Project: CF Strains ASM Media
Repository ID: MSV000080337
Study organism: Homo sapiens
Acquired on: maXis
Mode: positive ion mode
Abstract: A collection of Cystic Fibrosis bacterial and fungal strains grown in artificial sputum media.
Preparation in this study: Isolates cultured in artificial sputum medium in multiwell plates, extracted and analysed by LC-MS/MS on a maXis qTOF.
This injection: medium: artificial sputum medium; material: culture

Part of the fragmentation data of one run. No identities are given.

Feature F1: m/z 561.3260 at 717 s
strong (>30%): 561.322 559.518 559.378
medium (5-30%): 559.634 559.586 559.435 546.503 540.372 534.171 516.324 515.319 503.262 467.295 457.302 455.709 447.350 447.237 395.206 347.170 330.851 329.168 327.353 326.950 316.985 310.310 308.342 301.214 283.324 281.293 279.985 276.156 265.275 264.270 237.108 199.180

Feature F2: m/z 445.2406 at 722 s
strong (>30%): 445.242 400.240 399.237 341.195
medium (5-30%): 443.304 442.445 438.873 414.247 401.237 399.321 376.310 353.233 329.164 312.194 299.141 279.081 259.131 256.259 252.126 240.238 199.070 189.040 176.034 175.036 173.040 172.035 143.106 142.024 134.095 133.093 124.901 110.040 109.098 106.135 90.977 82.988

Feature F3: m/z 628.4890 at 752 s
strong (>30%): 561.503 560.502
medium (5-30%): 626.680 626.580 625.446 625.302 591.354 585.370 582.651 568.539 564.343 560.612 558.705 555.800 546.959 542.492 542.459 530.228 503.976 484.270 469.364 445.239 439.857 434.035 392.912 341.358 335.139 283.268 265.140 246.209 243.282 157.121 137.072 99.080
weak (<5%): 626.317 515.510

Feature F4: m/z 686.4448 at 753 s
strong (>30%): 561.508 560.498
medium (5-30%): 684.624 683.538 650.580 649.511 640.988 623.018 619.030 616.017 615.479 576.463 562.588 562.513 561.579 560.567 551.030 550.498 548.430 545.371 542.575 489.247 480.964 475.764 440.332 432.368 429.286 312.974 309.968 306.210 239.232 226.223 211.143 209.149 124.116 106.968

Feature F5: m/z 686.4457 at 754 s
strong (>30%): 561.503 560.500
medium (5-30%): 686.444 684.593 683.543 643.428 562.518 561.621 561.391 561.343 560.614 560.407 549.482 543.469 529.180 502.509 487.319 429.277 407.121 372.268 357.269 352.323 336.348 330.848 307.260 292.356 283.270 283.174 271.260 242.290 233.178 208.230 203.124 184.219 133.084 82.941

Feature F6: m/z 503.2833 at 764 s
strong (>30%): 503.281
medium (5-30%): 501.284 500.883 500.509 485.285 475.296 473.136 459.285 458.276 457.278 421.243 411.273 401.242 400.295 399.235 357.186 343.189 264.266 260.161 225.121 140.045 133.176 105.070
weak (<5%): 501.342 353.731

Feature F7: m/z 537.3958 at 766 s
strong (>30%): 537.396 264.270
medium (5-30%): 282.279 252.269
weak (<5%): 369.207 283.280 265.271 264.300 256.263 253.279 240.269

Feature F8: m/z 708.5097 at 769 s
strong (>30%): 664.456 663.450 608.395 607.390 552.331 551.328 496.267 495.269
medium (5-30%): 706.448 669.968 665.452 664.569 664.049 663.551 639.488 609.418 608.486 608.294 607.459 587.530 553.337 552.430 537.417 497.273 495.364 495.324 440.211 439.260 439.203 424.410 348.300 303.170 299.179 248.873 167.922 87.048

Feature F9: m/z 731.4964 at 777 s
strong (>30%): 687.438 686.439
medium (5-30%): 728.461 688.438 685.445 670.607 617.501 560.529 528.942 137.106 118.092 99.084
weak (<5%): 691.852 690.708 686.524 686.019 683.205 661.250 660.582 591.551 591.078 588.288 537.415 529.454 464.155 309.275 233.173 197.162 184.074

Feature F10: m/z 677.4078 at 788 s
strong (>30%): 664.458 663.452 607.391 552.335 551.328 495.267
medium (5-30%): 677.408 631.386 616.663 615.593 608.391 603.490 578.073 553.380 551.586 551.405 550.317 537.420 537.380 508.996 496.267 494.264 480.986 439.202 421.729 417.283 396.300 379.281 377.221 314.834 302.869 239.112 218.922 216.930 190.112 158.965

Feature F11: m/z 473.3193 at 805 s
strong (>30%): 473.321 202.060 200.062
medium (5-30%): 465.710 401.257 346.115 342.110 338.816 314.276 306.025 302.201 295.945 276.843 269.106 268.171 268.119 257.122 242.845 228.985 216.815 213.070 211.923 203.061 201.063 199.054 190.902 168.926 152.012 150.012 149.007 138.039 132.001 113.875 105.115 104.107 90.912

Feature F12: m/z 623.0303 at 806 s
strong (>30%): 623.032 558.017 540.005 477.991 457.980
medium (5-30%): 541.080 541.021 540.064 522.596 520.000 503.212 467.698 451.847 449.256 446.732 441.028 439.464 429.528 415.971 413.980 411.987 397.004 375.958 373.035 371.953 333.948 331.957 309.960 296.811 290.011 289.941 282.875 183.954 116.973 106.044 100.000

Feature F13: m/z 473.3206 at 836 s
strong (>30%): 473.316 200.062
medium (5-30%): 450.863 418.026 414.262 398.749 372.900 370.980 367.832 352.348 349.804 349.143 343.888 337.183 336.865 335.180 331.050 327.799 325.202 321.809 318.924 316.826 304.865 283.140 281.140 278.861 268.132 267.114 267.036 266.926 256.924 202.061 199.053 164.009 150.009 84.966

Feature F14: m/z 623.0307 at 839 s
strong (>30%): 623.030 540.005 477.989
medium (5-30%): 618.722 558.016 554.642 541.011 503.074 500.852 499.163 490.729 478.987 475.995 455.984 444.760 434.963 415.972 402.766 393.971 393.834 354.944 331.955 330.934 329.958 303.672 291.936 290.007 289.000 269.936 239.028 194.969 185.950 123.994 114.089 99.996 55.925
